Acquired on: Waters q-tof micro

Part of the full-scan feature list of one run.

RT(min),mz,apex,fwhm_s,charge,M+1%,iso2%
7.32,941.694,2.0e3,3,-,-,-
7.32,845.732,1.5e3,5,-,-,-
7.32,965.698,1.5e3,3,-,-,-
7.32,837.639,4.2e3,2,1,52,-
7.33,1059.857,7.0e3,6,-,-,-
7.33,935.787,2.3e3,3,-,-,-
7.33,1054.811,1.6e3,4,-,-,-
7.33,897.762,1.7e3,7,-,-,-
7.34,1058.854,1.0e4,6,-,-,-
7.34,924.738,4.2e3,3,1,89,-
7.34,899.707,3.0e3,4,-,-,-
7.34,1060.859,2.9e3,3,1,35,-
7.34,936.777,1.5e3,6,1,41,-
7.34,889.672,3.7e3,5,1,47,23
7.34,947.780,1.9e3,3,-,-,-
7.34,932.787,1.6e3,2,-,-,-
7.34,708.506,1.8e3,11,1,53,-
7.35,1018.736,2.2e3,4,-,-,-
7.35,874.698,1.9e3,4,-,-,-
7.35,931.783,1.5e3,2,-,-,-
7.35,915.682,3.6e3,5,-,-,-
7.35,922.773,2.2e3,2,-,-,-
7.35,926.743,2.3e3,3,-,-,-
7.35,226.952,2.2e3,3,-,-,-
7.35,900.719,2.0e3,6,-,-,-
7.35,1030.818,1.6e3,3,-,-,-
7.36,935.774,2.1e3,3,-,-,-
7.36,909.772,1.7e3,4,-,-,-
7.36,722.509,1.6e3,11,-,-,-
7.36,926.731,1.5e3,2,-,-,-
7.36,1018.746,2.7e3,3,-,-,-
7.37,996.806,4.6e3,4,1,87,-
7.37,941.704,3.2e3,4,1,54,-
7.37,1017.728,3.2e3,3,-,-,-
7.37,982.804,1.7e3,1,-,-,-
7.37,996.799,4.5e3,3,1,89,-
7.37,1001.760,2.7e3,3,1,85,-
7.37,934.878,2.4e3,2,1,53,-
7.37,946.814,1.8e3,1,-,-,-
7.37,833.730,9.2e3,3,1,50,-
